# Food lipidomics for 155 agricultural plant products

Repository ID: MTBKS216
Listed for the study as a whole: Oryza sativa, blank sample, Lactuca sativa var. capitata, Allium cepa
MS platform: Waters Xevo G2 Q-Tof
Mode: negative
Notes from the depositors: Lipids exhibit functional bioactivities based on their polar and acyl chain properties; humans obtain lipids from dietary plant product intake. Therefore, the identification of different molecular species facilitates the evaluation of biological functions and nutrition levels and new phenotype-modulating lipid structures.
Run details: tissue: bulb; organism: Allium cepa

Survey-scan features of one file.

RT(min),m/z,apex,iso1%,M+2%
6.75,216.908,3.2e2,-,-
6.75,124.048,2.7e2,-,-
6.76,1036.815,1.8e2,-,-
6.76,160.838,3.5e2,-,-
6.76,116.926,2.0e2,-,-
6.76,828.576,1.9e2,-,-
6.76,673.471,1.9e2,-,-
6.77,187.941,2.2e2,-,-
6.77,842.589,2.4e2,-,-
6.77,587.500,2.1e2,-,-
6.78,871.629,4.9e2,77,48
6.78,200.861,2.2e2,-,-
6.78,761.497,2.1e2,-,-
6.79,221.844,4.7e2,-,-
6.79,199.809,4.0e2,-,-
6.79,697.480,3.0e2,-,-
6.79,603.534,2.1e2,-,-
6.79,144.881,5.9e2,-,-
6.79,142.880,4.8e2,-,-
6.79,121.041,2.3e2,-,-
6.80,505.493,6.0e2,-,-
6.80,695.465,5.6e2,-,-
6.80,691.432,4.5e2,-,-
6.80,148.052,4.3e2,-,-
6.80,324.713,1.7e2,-,-
6.80,255.825,3.1e2,-,-
6.80,699.490,1.9e2,-,-
6.80,685.553,2.3e2,-,-
6.80,844.604,2.2e2,-,-
6.80,263.892,1.9e2,-,-
6.81,664.515,4.3e2,-,-
6.82,261.885,2.0e2,-,-
6.82,587.503,1.7e2,-,-
6.82,159.977,2.1e2,-,-
6.82,842.590,1.8e2,80,-
6.83,480.477,5.1e2,-,-
6.83,320.719,4.8e2,-,-
6.83,124.053,4.7e2,-,-
6.83,106.041,2.8e2,-,-
6.83,199.805,1.8e2,-,-
6.84,144.883,3.9e2,-,-
6.84,692.441,2.4e2,-,-
6.84,142.882,3.0e2,-,-
6.84,858.691,2.9e2,-,-
6.85,672.479,4.4e2,-,-
6.85,318.716,2.5e2,-,-
6.85,101.933,2.1e2,-,-
6.85,107.022,4.5e2,-,-
6.85,1158.786,1.7e2,-,-
6.86,857.679,5.7e2,-,-
6.86,320.714,4.3e2,-,-
6.86,144.877,4.2e2,-,-
6.86,672.467,1.7e2,-,-
6.87,142.879,3.5e2,-,-
6.87,255.818,3.1e2,-,-
6.87,924.707,2.8e2,67,-
6.87,134.895,1.8e2,-,-
6.87,693.455,4.6e2,-,-
6.87,756.445,2.5e2,-,-
6.88,137.012,2.4e2,-,-
6.88,1086.854,3.8e2,-,-
6.88,695.462,2.9e2,-,-
6.89,694.451,3.5e2,-,-
6.89,187.943,3.4e2,-,-
6.89,873.640,2.2e2,-,-
6.89,120.059,2.1e2,-,-
6.89,732.440,1.7e2,-,-
6.90,197.809,5.5e2,-,-
6.90,255.821,2.2e2,-,-
6.90,263.882,2.2e2,-,-
6.91,144.881,5.4e2,-,-
6.91,699.491,2.1e2,-,-
6.91,872.635,3.6e2,-,-
6.91,322.715,4.4e2,-,-
6.91,261.889,3.5e2,-,-
6.92,219.846,5.1e2,-,-
6.92,134.034,3.3e2,-,-
6.92,324.718,2.4e2,-,-
6.92,136.890,2.3e2,-,-
6.93,1062.835,3.3e2,-,-
6.93,111.015,2.1e2,-,-
6.93,857.691,1.9e2,-,-
6.93,187.941,2.2e2,-,-
6.93,658.566,1.8e2,-,-
6.93,261.893,6.0e2,-,-
6.93,844.606,2.4e2,-,-
6.93,692.446,2.2e2,-,-
6.94,691.430,4.4e2,-,-
6.94,200.853,2.8e2,-,-
6.94,130.039,1.8e2,-,-
6.94,137.011,2.0e2,-,-
6.94,694.454,1.9e2,-,-
6.95,672.471,4.1e2,-,-
6.95,673.466,2.0e2,-,-
6.96,697.488,4.6e2,-,-
6.96,872.625,3.9e2,-,-
6.96,159.977,2.1e2,-,-
6.96,696.457,3.0e2,-,-
6.96,843.600,2.4e2,-,-
6.97,695.460,3.1e2,-,-
6.97,199.803,4.0e2,-,-
6.97,324.714,2.6e2,-,-
6.97,673.479,2.4e2,-,-
6.97,110.035,2.1e2,-,-
6.98,142.879,3.6e2,-,-
6.98,148.050,3.2e2,-,-
6.98,137.034,2.6e2,-,-
6.98,856.618,2.6e2,-,-
6.98,127.052,2.3e2,-,-
6.99,263.891,1.8e2,-,-
7.00,134.036,2.2e2,-,-
7.00,691.424,4.7e2,48,-
7.00,872.635,4.7e2,54,-
7.00,1037.837,2.3e2,-,-
7.00,842.609,1.9e2,-,-
7.00,199.807,4.4e2,-,-
7.00,137.006,2.1e2,-,-
7.00,124.050,2.0e2,-,-
7.01,320.718,5.2e2,-,-
7.01,106.040,2.8e2,-,-
7.01,670.461,5.0e2,-,-
7.01,872.654,1.8e2,-,-
7.02,255.820,2.3e2,-,-
7.02,101.935,2.1e2,-,-
7.02,144.922,1.9e2,-,-
7.02,775.517,6.0e2,-,-
7.02,617.545,4.1e2,-,-
7.03,870.617,5.4e2,-,-
7.03,320.714,5.3e2,-,-
7.03,142.882,3.3e2,-,-
7.03,139.006,2.0e2,-,-
7.03,695.467,4.5e2,-,-
7.03,856.679,2.0e2,-,-
7.03,432.624,2.0e2,-,-
7.04,699.566,5.9e2,-,-
7.04,136.051,2.0e2,-,-
7.04,693.444,4.8e2,-,-
7.04,678.534,4.3e2,-,-
7.04,1064.849,3.2e2,-,-
7.04,162.840,2.2e2,-,-
7.04,485.275,1.9e2,-,-
7.04,137.032,1.8e2,-,-
7.05,187.936,3.5e2,-,-
7.05,322.717,4.2e2,-,-
7.05,761.452,2.8e2,-,-
7.05,767.406,2.4e2,-,-
7.06,1036.834,2.7e2,-,-
7.06,123.055,3.7e2,-,-
7.06,134.896,2.1e2,-,-
7.07,691.436,5.0e2,-,-
7.07,678.522,3.4e2,-,-
7.07,324.710,3.2e2,-,-
7.07,182.838,1.7e2,-,-
7.07,1087.859,1.7e2,-,-
7.08,199.803,5.1e2,-,-
7.08,320.714,4.3e2,-,-
7.08,694.456,3.0e2,-,-
7.08,789.403,1.8e2,-,-
7.08,1447.970,5.2e2,-,-
7.08,1449.957,2.7e2,-,-
7.09,842.594,3.8e2,-,-
7.09,697.478,3.1e2,-,-
7.09,871.621,2.3e2,-,-
7.10,587.500,2.3e2,-,-
7.10,257.816,2.0e2,-,-
7.10,261.896,2.0e2,-,-
7.10,1075.829,3.4e2,-,-
7.10,187.944,2.2e2,-,-
7.10,692.429,2.0e2,-,-
7.11,150.065,4.0e2,-,-
7.11,159.978,2.8e2,-,-
7.11,255.820,2.1e2,-,-
7.12,673.476,2.6e2,-,-
7.12,134.035,2.0e2,-,-
7.12,106.042,2.3e2,-,-
7.13,194.077,1.7e2,-,-
7.13,144.882,4.9e2,-,-
7.13,231.931,2.1e2,-,-
7.13,1449.977,2.5e2,-,-
7.14,199.806,3.4e2,-,-
7.14,142.885,2.1e2,-,-
7.14,160.843,2.0e2,-,-
7.14,871.634,1.8e2,-,-
7.14,219.845,5.1e2,-,-
7.14,171.067,1.7e2,-,-
7.15,322.715,4.5e2,-,-
7.15,123.059,1.8e2,-,-
7.15,320.718,3.5e2,-,-
7.16,697.482,3.0e2,-,-
7.16,844.563,2.8e2,-,-
7.16,615.527,2.5e2,-,-
7.16,136.057,2.1e2,-,-
7.16,694.456,1.9e2,-,-
7.16,1163.783,1.7e2,-,-
7.17,127.049,2.1e2,-,-
7.17,673.465,1.7e2,-,-
7.17,259.817,4.2e2,-,-
7.17,871.621,2.5e2,-,-
7.17,696.474,1.7e2,-,-
7.17,116.925,1.7e2,-,-
